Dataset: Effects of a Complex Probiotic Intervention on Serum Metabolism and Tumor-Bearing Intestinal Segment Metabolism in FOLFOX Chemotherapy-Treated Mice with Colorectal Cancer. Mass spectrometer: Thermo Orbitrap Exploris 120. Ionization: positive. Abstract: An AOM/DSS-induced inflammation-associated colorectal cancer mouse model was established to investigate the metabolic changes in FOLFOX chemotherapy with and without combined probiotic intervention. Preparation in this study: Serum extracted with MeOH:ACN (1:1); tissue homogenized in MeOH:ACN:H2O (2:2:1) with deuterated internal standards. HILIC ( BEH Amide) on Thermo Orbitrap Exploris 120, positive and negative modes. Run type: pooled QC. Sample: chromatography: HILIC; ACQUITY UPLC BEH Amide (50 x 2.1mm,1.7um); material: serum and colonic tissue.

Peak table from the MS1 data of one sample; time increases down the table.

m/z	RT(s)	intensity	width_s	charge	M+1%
88.112	212	3.9e5	15	-	-
441.094	212	3.9e5	3	-	-
276.018	212	3.9e5	8	-	-
358.197	212	3.1e5	3	-	-
204.098	212	2.7e5	3	-	-
406.132	213	3.0e6	9	1	17
527.142	213	2.9e6	3	-	-
279.050	213	2.4e6	3	-	-
185.032	213	1.3e6	3	-	-
431.128	213	1.0e6	3	-	-
207.014	213	9.8e5	5	-	-
284.135	213	7.6e5	9	-	-
521.283	213	6.6e5	4	1	26
204.003	213	6.0e5	3	-	-
203.150	213	5.7e5	14	-	-
385.256	213	5.5e5	5	1	22
709.345	213	5.3e5	3	-	-
151.048	213	4.8e5	3	-	-
337.109	213	4.8e5	3	-	-
444.068	213	4.4e5	3	-	-
102.055	213	4.4e5	9	-	-
152.032	213	3.5e5	3	-	-
294.050	213	3.1e5	5	-	-
315.166	213	3.0e5	3	-	-
85.048	213	2.9e5	5	-	-
210.112	213	2.4e5	8	-	-
318.065	213	1.9e6	4	1	8
359.203	213	1.2e6	3	-	-
513.127	213	6.9e5	3	-	-
340.046	213	5.4e5	5	-	-
172.097	213	4.7e5	3	-	-
80.049	213	4.0e5	4	-	-
105.068	213	3.2e5	3	-	-
218.150	214	2.1e6	7	1	10
150.014	214	1.4e6	5	-	-
345.076	214	1.4e6	5	1	11
277.038	214	6.7e5	4	-	-
148.096	214	5.4e5	11	-	-
109.102	214	4.3e5	3	-	-
88.039	214	3.5e5	3	-	-
472.100	214	2.7e5	3	-	-
299.020	214	2.6e5	4	-	-
287.146	214	2.6e5	3	-	-
158.117	214	2.6e5	3	-	-
229.118	214	2.5e5	4	-	-
253.999	214	2.4e5	6	-	-
177.024	215	3.7e6	7	1	5
83.060	215	2.6e6	14	-	-
255.097	215	1.7e6	7	1	8
247.129	215	1.5e6	3	-	-
276.155	215	8.9e5	3	-	-
203.114	215	7.7e5	5	-	-
261.119	215	6.7e5	3	-	-
304.049	215	6.6e5	5	-	-
97.076	215	6.5e5	14	-	-
318.191	215	6.4e5	3	-	-
260.197	215	5.3e5	7	-	-
232.017	215	4.1e5	4	-	-
283.100	215	4.1e5	3	-	-
331.060	215	3.3e5	5	-	-
202.144	215	3.3e5	3	-	-
240.132	215	3.2e5	5	-	-
123.055	215	3.2e5	9	-	-
206.152	215	3.1e5	13	-	-
319.197	215	3.0e5	7	-	-
209.128	215	2.9e5	3	-	-
238.999	215	2.4e5	5	-	-
326.031	215	2.4e5	5	-	-
170.092	215	3.6e6	5	-	-
95.060	215	3.0e6	7	1	5
288.228	215	2.3e6	4	1	15
283.083	215	2.0e6	3	1	10
244.075	215	1.9e6	3	-	-
231.170	215	1.8e6	3	-	-
261.101	215	1.5e6	3	-	-
304.198	215	1.5e6	3	-	-
182.081	215	1.4e6	3	-	-
745.420	215	1.3e6	3	1	38
262.128	215	1.2e6	3	-	-
144.982	215	8.1e5	13	-	-
299.057	215	7.6e5	3	-	-
297.144	215	6.4e5	3	-	-
174.112	215	6.1e5	3	-	-
131.081	215	5.3e5	3	-	-
220.105	215	4.6e5	3	-	-
145.097	215	3.9e5	3	-	-
217.154	215	3.0e5	3	-	-
113.084	215	2.9e5	5	-	-
216.134	215	2.4e5	10	-	-
422.106	216	9.1e5	8	-	-
212.064	216	6.0e5	3	-	-
257.161	216	5.4e5	5	-	-
190.082	216	4.8e5	3	-	-
274.274	216	4.5e5	15	-	-
166.086	216	2.5e5	13	-	-
168.077	217	2.8e6	4	1	8
147.114	217	1.4e6	3	-	-
202.071	217	5.8e5	3	-	-
234.046	217	5.6e5	3	-	-
388.230	217	3.0e5	4	-	-
171.113	217	3.0e5	3	-	-
277.151	218	2.1e6	5	1	12
246.181	218	1.7e6	4	1	14
301.151	218	9.2e5	4	-	-
259.140	218	6.6e5	4	-	-
196.097	218	6.0e5	3	1	20
389.215	218	6.0e5	3	-	-
371.113	218	5.5e5	3	-	-
270.120	218	5.1e5	5	-	-
172.133	218	5.0e5	4	-	-
345.224	218	4.4e5	3	-	-
317.193	218	3.9e5	5	-	-
373.220	218	3.8e5	4	-	-
226.108	218	3.5e5	3	-	-
218.113	218	3.4e5	3	-	-
338.182	218	3.0e5	5	-	-
210.076	218	2.8e5	3	-	-
171.095	218	2.5e5	5	-	-
385.129	218	2.2e6	3	-	-
171.088	218	2.0e6	3	1	5
190.107	218	1.1e6	3	-	-
442.277	218	9.9e5	4	-	-
174.149	218	9.7e5	3	-	-
233.113	218	9.1e5	3	-	-
260.027	218	5.7e5	3	-	-
238.045	218	5.3e5	3	-	-
202.166	218	4.0e5	5	-	-
216.063	218	3.7e5	3	-	-
330.188	218	2.7e5	5	-	-
188.128	218	2.5e5	3	-	-
146.165	219	2.3e6	3	-	-
329.218	219	1.4e6	5	-	-
156.077	219	1.2e6	3	-	-
578.305	219	1.0e6	3	1	28
184.980	219	5.4e5	2	-	-
228.001	219	4.5e5	3	-	-
310.176	219	4.5e5	10	-	-
357.225	219	4.0e5	5	-	-
100.076	220	3.3e6	2	-	-
434.189	220	2.5e6	3	-	-
184.037	220	5.2e5	5	-	-
184.133	220	5.2e5	6	-	-
161.130	220	2.5e6	4	-	-
622.172	220	2.3e6	3	-	-
708.234	221	3.0e6	3	-	-
88.256	222	3.2e6	3	-	-
124.998	222	1.8e6	4	-	-
86.096	222	1.4e6	5	-	-
98.986	222	1.2e6	5	-	-
98.983	222	1.0e6	5	-	-
663.239	222	6.7e5	2	-	-
71.074	222	6.2e5	5	-	-
283.111	222	3.5e6	3	-	-
545.181	222	2.9e6	3	-	-
522.203	222	2.5e6	4	-	-
71.073	222	1.4e6	5	-	-
240.100	222	1.2e6	4	-	-
708.736	222	1.1e6	3	-	-
166.064	222	1.0e6	3	-	-
404.131	223	3.1e6	4	-	-
261.605	223	1.6e6	3	-	-
627.173	223	1.2e6	2	-	-
432.221	223	1.1e6	5	-	-
176.092	223	1.0e6	3	-	-
539.155	223	1.0e6	3	-	-
86.098	223	8.6e5	5	-	-
403.133	223	8.3e5	3	-	-
274.188	224	3.5e6	7	-	-
264.040	224	2.9e6	3	-	-
386.120	224	2.0e6	4	-	-
384.066	224	1.7e6	5	-	-
266.076	224	1.5e6	2	-	-
189.123	224	1.4e6	5	-	-
244.094	224	1.4e6	3	-	-
282.050	224	1.4e6	2	-	-
227.081	224	8.5e5	4	-	-
225.100	224	7.8e5	6	-	-
329.219	224	6.9e5	11	-	-
167.010	224	4.6e5	3	-	-
159.076	224	2.4e6	7	-	-
473.166	224	2.4e6	2	-	-
480.155	224	1.1e6	2	-	-
195.003	225	3.7e6	3	-	-
883.212	225	3.4e6	2	-	-
89.055	225	3.1e6	3	-	-
153.071	225	2.7e6	3	-	-
240.087	225	2.0e6	2	-	-
375.198	225	2.0e6	3	-	-
107.065	225	1.7e6	3	-	-
712.120	225	1.6e6	3	-	-
497.065	225	1.6e6	3	-	-
318.167	225	1.3e6	3	-	-
635.326	225	1.3e6	3	-	-
225.207	225	1.3e6	31	-	-
320.036	225	1.1e6	3	-	-
334.663	225	1.1e6	3	-	-
149.057	225	8.1e5	3	-	-
385.128	225	7.6e5	7	-	-
417.245	225	6.3e5	3	-	-
227.114	225	4.7e5	16	-	-
